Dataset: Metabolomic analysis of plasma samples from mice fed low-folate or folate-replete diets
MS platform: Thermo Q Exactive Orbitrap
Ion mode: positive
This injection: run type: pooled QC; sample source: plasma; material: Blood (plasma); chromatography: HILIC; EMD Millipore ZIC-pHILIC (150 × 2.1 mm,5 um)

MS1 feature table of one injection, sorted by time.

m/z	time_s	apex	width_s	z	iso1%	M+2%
871.275	440	3.7e5	17	-	-	-
322.055	440	3.7e5	15	-	-	-
763.867	440	2.8e5	20	-	-	-
758.648	440	1.3e5	9	-	-	-
128.954	440	1.1e5	7	-	-	-
306.081	442	1.0e6	14	1	14	-
892.860	442	9.7e5	26	-	-	-
893.290	442	9.7e5	24	-	-	-
873.565	442	9.5e5	15	-	-	-
927.574	442	9.1e5	20	-	-	-
834.609	442	7.8e5	7	-	-	-
927.017	442	7.1e5	30	-	-	-
873.707	442	5.3e5	19	-	-	-
763.993	442	4.2e5	11	-	-	-
127.050	442	4.1e5	13	-	-	-
835.218	442	2.7e5	9	-	-	-
175.071	442	2.5e5	12	-	-	-
854.984	442	2.5e5	8	-	-	-
158.045	442	1.5e5	8	-	-	-
197.053	442	1.3e5	6	-	-	-
332.145	442	1.2e5	9	-	-	-
173.165	442	1.2e5	8	-	-	-
759.106	442	1.0e5	6	-	-	-
278.123	443	2.2e5	19	-	-	-
368.094	443	1.6e5	6	-	-	-
758.742	443	1.2e5	11	-	-	-
116.066	444	9.1e5	5	-	-	-
764.119	444	4.6e5	14	-	-	-
116.063	444	3.1e5	14	-	-	-
192.131	444	1.4e5	25	-	-	-
930.125	444	1.3e5	12	-	-	-
958.580	444	1.2e5	17	-	-	-
872.849	445	1.1e6	22	-	-	-
834.315	445	4.4e5	14	-	-	-
122.079	445	2.8e5	9	-	-	-
893.719	445	2.7e5	31	-	-	-
120.102	445	2.6e5	14	-	-	-
167.082	445	1.3e5	12	-	-	-
985.474	445	1.3e5	8	-	-	-
116.103	446	9.7e5	7	-	-	-
116.077	446	4.4e5	8	-	-	-
157.097	446	4.4e5	15	-	-	-
155.010	446	3.3e5	12	-	-	-
877.106	446	2.6e5	31	-	-	-
122.119	446	2.1e5	11	-	-	-
247.129	446	1.0e5	17	-	-	-
136.062	446	8.8e4	7	-	-	-
219.019	447	6.8e5	14	-	-	-
737.253	447	4.2e5	13	1	36	-
121.087	447	3.8e5	11	-	-	-
221.017	447	2.9e5	15	-	-	-
498.281	447	2.9e5	13	-	-	-
194.048	447	2.8e5	12	-	-	-
333.172	447	2.6e5	17	-	-	-
729.243	447	2.5e5	5	-	-	-
764.495	447	2.3e5	11	-	-	-
758.832	447	2.1e5	9	-	-	-
163.111	447	1.9e5	12	-	-	-
231.134	447	1.7e5	14	-	-	-
328.162	447	1.7e5	19	-	-	-
297.079	447	1.7e5	8	-	-	-
225.033	447	1.3e5	11	-	-	-
107.619	447	1.0e5	11	-	-	-
138.055	447	9.6e4	13	-	-	-
160.035	449	8.7e5	12	-	-	-
371.122	449	2.4e5	12	-	-	-
149.060	449	1.2e5	8	-	-	-
205.003	449	1.1e5	9	-	-	-
81.248	449	9.7e4	7	-	-	-
107.607	449	9.1e4	19	-	-	-
138.053	450	4.3e5	11	-	-	-
872.126	450	3.2e5	7	-	-	-
969.581	450	3.1e5	12	-	-	-
172.153	450	1.2e5	24	-	-	-
142.086	451	1.6e5	53	-	-	-
981.480	451	1.6e5	13	-	-	-
166.048	451	1.6e5	11	-	-	-
74.072	451	1.4e5	12	-	-	-
969.252	452	6.4e5	18	-	-	-
783.756	452	4.5e5	37	-	-	-
116.079	452	4.2e5	11	-	-	-
217.118	452	3.4e5	23	-	-	-
870.418	452	3.1e5	8	-	-	-
224.113	452	2.0e5	17	-	-	-
122.121	452	2.0e5	7	-	-	-
217.155	453	5.0e5	14	-	-	-
241.155	453	4.7e5	17	-	-	-
855.125	453	2.5e5	7	-	-	-
208.191	453	1.2e5	24	-	-	-
227.079	453	1.1e5	12	-	-	-
116.038	455	6.9e5	6	-	-	-
966.580	455	2.8e5	25	-	-	-
784.007	455	2.3e5	21	-	-	-
107.595	455	1.3e5	15	-	-	-
211.105	456	4.5e5	12	-	-	-
966.696	456	3.1e5	17	-	-	-
126.091	456	2.7e5	13	-	-	-
971.031	457	8.8e5	37	-	-	-
143.118	457	1.0e5	8	-	-	-
182.071	458	2.9e5	11	-	-	-
141.066	458	2.0e5	25	-	-	-
453.234	458	1.6e5	11	-	-	-
205.086	458	1.2e5	11	-	-	-
872.026	459	6.2e5	19	-	-	-
871.926	459	5.9e5	18	-	-	-
872.227	459	3.2e5	14	-	-	-
966.804	459	2.4e5	24	-	-	-
113.035	459	2.2e5	7	-	-	-
969.919	459	1.9e5	12	-	-	-
175.058	459	1.9e5	8	-	-	-
437.133	459	1.7e5	11	-	-	-
794.571	459	1.5e5	7	-	-	-
155.071	459	1.5e5	9	-	-	-
107.645	459	1.4e5	12	-	-	-
107.830	459	1.1e5	15	-	-	-
84.508	459	1.1e5	21	-	-	-
118.065	460	1.0e6	14	-	-	-
159.157	460	8.7e5	22	-	-	-
797.249	460	6.7e5	17	1	58	-
212.104	460	4.9e5	25	-	-	-
91.054	460	4.5e5	13	-	-	-
182.088	460	3.7e5	13	-	-	-
289.139	460	2.8e5	14	-	-	-
743.640	460	2.6e5	9	-	-	-
807.276	460	1.7e5	15	-	-	-
215.175	460	1.6e5	13	-	-	-
260.058	460	1.5e5	9	-	-	-
164.071	460	1.3e5	8	-	-	-
255.134	460	1.2e5	9	-	-	-
95.049	462	3.4e5	11	-	-	-
783.382	462	3.1e5	8	-	-	-
973.031	462	2.5e5	11	-	-	-
223.108	462	2.4e5	12	-	-	-
860.621	462	1.9e5	8	-	-	-
87.399	462	1.8e5	30	-	-	-
107.632	462	1.5e5	19	-	-	-
226.045	463	9.5e5	18	-	-	-
219.134	463	7.5e5	13	-	-	-
121.065	463	6.9e5	13	-	-	-
212.106	463	6.1e5	30	-	-	-
212.087	463	5.8e5	14	-	-	-
967.136	463	2.9e5	8	-	-	-
971.363	463	2.2e5	12	-	-	-
107.049	463	1.5e5	8	-	-	-
129.064	463	1.5e5	9	-	-	-
258.145	463	1.4e5	12	-	-	-
193.095	463	1.2e5	11	-	-	-
143.082	464	1.1e6	12	-	-	-
171.096	464	8.4e5	17	-	-	-
204.063	464	5.8e5	12	-	-	-
236.073	464	5.3e5	40	-	-	-
144.096	464	5.0e5	14	-	-	-
871.625	464	4.8e5	13	-	-	-
173.082	464	4.7e5	14	-	-	-
137.060	464	4.1e5	13	-	-	-
966.913	464	3.3e5	17	-	-	-
183.078	464	2.8e5	12	-	-	-
129.092	464	2.4e5	13	-	-	-
969.586	464	2.3e5	11	-	-	-
194.113	464	2.0e5	9	-	-	-
107.620	464	1.6e5	27	-	-	-
107.645	464	1.2e5	5	-	-	-
973.139	465	3.1e5	11	-	-	-
871.525	465	2.9e5	15	-	-	-
963.358	465	2.0e5	5	-	-	-
960.469	465	1.7e5	12	-	-	-
134.081	465	1.7e5	7	-	-	-
242.019	465	1.3e5	9	-	-	-
969.364	466	4.8e5	12	-	-	-
794.391	466	3.5e5	6	-	-	-
783.630	466	3.1e5	43	-	-	-
972.142	466	2.8e5	11	-	-	-
212.178	466	2.7e5	46	-	-	-
743.541	466	2.5e5	8	-	-	-
124.039	466	2.0e5	11	-	-	-
968.139	469	9.2e5	32	-	-	-
826.323	469	4.5e5	7	-	-	-
133.061	469	2.5e5	13	-	-	-
204.087	469	1.3e5	6	-	-	-
743.692	470	4.6e5	10	-	-	-
782.671	470	3.7e5	13	-	-	-
826.044	470	3.4e5	7	-	-	-
764.618	470	1.7e5	7	-	-	-
763.994	471	4.3e5	17	-	-	-
872.327	471	3.4e5	13	-	-	-
784.132	471	2.1e5	20	-	-	-
180.069	471	1.7e5	9	-	-	-
735.730	471	1.5e5	12	-	-	-
676.083	472	6.2e5	10	-	-	-
743.491	472	5.2e5	8	-	-	-
874.029	472	4.4e5	42	-	-	-
194.118	472	4.1e5	191	-	-	-
793.934	472	3.7e5	11	-	-	-
291.119	472	3.1e5	11	-	-	-
675.762	472	2.7e5	8	-	-	-
144.066	473	7.1e5	14	-	-	-
782.726	473	7.1e5	17	-	-	-
445.165	473	5.0e5	43	-	-	-
972.256	473	4.4e5	8	-	-	-
676.354	473	3.8e5	13	-	-	-
875.828	473	3.2e5	18	-	-	-
162.089	473	2.9e5	10	-	-	-
115.050	473	2.6e5	13	-	-	-
875.331	475	1.0e6	21	-	-	-
162.101	475	5.1e5	12	-	-	-
972.477	475	5.0e5	23	-	-	-
708.085	475	5.0e5	7	-	-	-
874.931	475	4.8e5	29	-	-	-
968.027	475	4.5e5	39	-	-	-
972.919	475	3.2e5	27	-	-	-
130.050	475	2.0e5	14	-	-	-
161.092	476	1.1e6	14	-	-	-
743.791	476	6.7e5	15	-	-	-
871.827	476	6.5e5	15	-	-	-
871.727	476	6.4e5	26	-	-	-
743.592	476	6.0e5	39	-	-	-
646.821	476	5.4e5	11	-	-	-
875.531	476	5.4e5	23	-	-	-
782.884	476	5.0e5	12	-	-	-
875.631	476	4.9e5	15	-	-	-
123.040	476	2.6e5	63	-	-	-
676.173	477	7.6e5	14	-	-	-
676.037	477	5.3e5	21	-	-	-
794.117	477	4.6e5	31	-	-	-
875.929	477	4.6e5	8	-	-	-
646.864	477	4.4e5	14	-	-	-
794.209	477	4.1e5	17	-	-	-
218.114	477	3.5e5	15	-	-	-
103.039	477	2.9e5	7	-	-	-
875.231	478	8.2e5	17	-	-	-
708.277	478	6.8e5	15	-	-	-
675.991	478	6.8e5	17	-	-	-
708.420	478	5.9e5	36	-	-	-
972.034	478	5.0e5	7	3	105	-
743.841	478	4.8e5	44	-	-	-
646.949	478	4.6e5	12	-	-	-
102.091	478	2.9e5	12	-	-	-
100.076	478	2.2e5	30	-	-	-
875.130	479	7.9e5	20	-	-	-
676.265	479	7.8e5	10	-	-	-
826.046	479	7.2e5	6	-	-	-
971.251	479	6.4e5	7	-	-	-
927.463	479	3.7e5	10	-	-	-
674.036	479	3.5e5	10	-	-	-
783.882	479	3.5e5	26	-	-	-
735.731	479	2.9e5	13	-	-	-
423.183	479	2.7e5	40	-	-	-
290.160	479	1.9e5	8	-	-	-
252.049	479	1.5e5	20	-	-	-
826.322	481	5.0e5	20	-	-	-
874.129	481	4.8e5	24	2	81	-
266.111	481	3.9e5	18	-	-	-
764.118	481	3.6e5	8	-	-	-
301.082	481	3.5e5	11	-	-	-
875.729	481	2.6e5	24	-	-	-
969.363	481	2.5e5	12	-	-	-
215.139	481	2.5e5	45	-	-	-
369.351	481	2.0e5	24	-	-	-
144.102	482	5.9e5	11	-	-	-
875.430	482	4.9e5	20	-	-	-
794.300	482	4.5e5	31	-	-	-
128.954	482	3.4e5	29	-	-	-
972.806	482	2.9e5	18	-	-	-
362.138	482	2.7e5	31	-	-	-
193.134	482	1.7e5	21	-	-	-
676.221	483	9.4e5	7	-	-	-
872.024	483	5.7e5	10	-	-	-
794.027	483	4.9e5	21	-	-	-
676.402	483	4.6e5	18	-	-	-
783.507	483	3.9e5	30	-	-	-
706.798	483	3.0e5	7	-	-	-
675.946	483	2.5e5	8	-	-	-
150.058	483	1.6e5	7	-	-	-
244.129	484	1.0e6	26	-	-	-
708.229	484	9.0e5	12	-	-	-
826.156	484	8.3e5	19	-	-	-
743.541	484	6.6e5	17	-	-	-
134.081	484	2.3e5	21	-	-	-
190.119	484	2.1e5	6	-	-	-
129.066	484	2.1e5	7	-	-	-
870.989	484	2.0e5	12	-	-	-
206.045	484	1.8e5	13	-	-	-
708.183	485	8.9e5	5	-	-	-
315.082	485	5.3e5	19	-	-	-
874.752	485	4.8e5	10	-	-	-
166.123	485	2.3e5	17	-	-	-
826.490	485	2.2e5	8	-	-	-
743.892	487	3.6e5	24	-	-	-
874.811	487	2.6e5	10	-	-	-
781.251	487	2.5e5	11	-	-	-
742.091	487	2.3e5	7	-	-	-
646.777	488	3.2e5	12	-	-	-
874.229	488	2.3e5	14	-	-	-
303.118	488	2.2e5	12	-	-	-
405.199	488	2.0e5	12	-	-	-
257.149	488	1.6e5	13	-	-	-
826.268	489	4.6e5	12	-	-	-
646.906	489	3.5e5	19	-	-	-
414.226	489	1.9e5	5	-	-	-
385.129	489	1.8e5	10	-	-	-
743.741	490	8.9e5	6	-	-	-
647.036	490	4.8e5	7	-	-	-
344.134	490	3.2e5	11	-	-	-
241.155	490	1.7e5	13	-	-	-
366.116	490	1.5e5	5	-	-	-
87.399	490	1.2e5	7	-	-	-
112.076	491	5.5e5	13	-	-	-
706.894	491	4.5e5	12	-	-	-
874.693	491	3.7e5	19	-	-	-
969.253	491	2.9e5	9	-	-	-
237.911	491	1.8e5	14	-	-	-
84.081	491	1.7e5	6	-	-	-
782.726	493	8.0e5	7	-	-	-
708.372	493	7.9e5	25	-	-	-
148.097	493	6.5e5	18	-	-	-
794.390	493	3.2e5	11	-	-	-
971.252	493	1.9e5	7	-	-	-
736.062	493	1.5e5	10	-	-	-
150.027	493	1.5e5	12	-	-	-
173.092	494	8.7e5	14	-	-	-
782.779	494	5.0e5	35	-	-	-
676.355	494	4.1e5	19	-	-	-
743.491	494	3.8e5	40	1	56	-
972.699	494	2.3e5	7	-	-	-
212.109	494	1.9e5	20	-	-	-
329.005	494	1.7e5	17	-	-	-
210.017	494	1.7e5	6	-	-	-
708.324	495	6.3e5	18	-	-	-
744.682	495	2.4e5	11	-	-	-
803.233	496	3.1e5	7	-	-	-
204.009	496	2.0e5	5	-	-	-
824.543	496	1.3e5	7	-	-	-
782.673	497	5.4e5	12	-	-	-
106.081	497	4.1e5	11	-	-	-
172.067	497	3.3e5	8	-	-	-
744.042	497	2.1e5	11	-	-	-
782.516	497	2.1e5	12	-	-	-
988.919	497	2.1e5	6	-	-	-
74.024	497	2.0e5	8	-	-	-
803.466	498	6.2e5	6	-	-	-
826.212	498	5.2e5	21	-	-	-
646.775	498	5.1e5	9	-	-	-
988.700	498	3.8e5	26	-	-	-
520.274	498	3.3e5	16	-	-	-
783.631	498	3.2e5	8	-	-	-
892.862	498	2.6e5	8	-	-	-
706.845	500	4.6e5	9	-	-	-
826.379	500	4.2e5	9	-	-	-
213.000	500	4.2e5	7	-	-	-
343.161	500	1.8e5	7	-	-	-
106.089	501	7.9e5	16	-	-	-
853.557	501	3.7e5	11	-	-	-
989.034	501	3.1e5	23	-	-	-
209.035	501	2.4e5	6	-	-	-
707.660	501	1.7e5	7	-	-	-
248.170	501	1.6e5	25	-	-	-
708.133	502	4.2e5	20	-	-	-
708.563	502	4.0e5	22	-	-	-
874.517	502	2.9e5	14	-	-	-
269.111	502	2.7e5	8	-	-	-
169.036	502	2.4e5	9	-	-	-
971.033	502	2.1e5	11	-	-	-
520.776	502	1.5e5	8	-	-	-
803.288	503	6.0e5	11	-	-	-
106.116	503	5.1e5	9	-	-	-
674.807	503	4.3e5	20	-	-	-
70.065	503	4.2e5	16	-	-	-
106.091	503	3.5e5	16	-	-	-
277.089	503	2.9e5	12	-	-	-
360.213	503	1.6e5	12	-	-	-
317.174	504	9.7e5	19	-	-	-
168.077	504	5.1e5	12	-	-	-
348.176	504	4.2e5	15	-	-	-
929.361	504	3.4e5	13	-	-	-
988.589	504	2.7e5	16	-	-	-
229.129	504	2.3e5	7	-	-	-
710.740	506	4.1e5	5	-	-	-
269.040	506	2.5e5	6	-	-	-
276.144	506	2.3e5	8	-	-	-
186.124	506	2.1e5	45	-	-	-
743.741	507	7.5e5	9	-	-	-
334.139	507	6.4e5	12	-	-	-
271.092	507	5.1e5	11	-	-	-
139.050	507	4.9e5	13	-	-	-
252.048	507	1.6e5	9	-	-	-
251.054	507	1.6e5	12	-	-	-
247.058	508	5.3e5	9	-	-	-
803.346	508	3.7e5	9	-	-	-
868.568	508	3.2e5	9	-	-	-
743.893	508	2.9e5	13	-	-	-
710.876	508	2.9e5	16	-	-	-
750.199	508	2.8e5	8	-	-	-
681.904	508	2.7e5	7	-	-	-
677.899	508	1.7e5	13	-	-	-
181.033	509	4.2e5	13	-	-	-
203.103	509	2.9e5	18	-	-	-
929.238	509	2.1e5	21	-	-	-
203.015	510	6.5e5	14	-	-	-
781.711	510	5.3e5	8	-	-	-
127.050	510	3.5e5	8	-	-	-
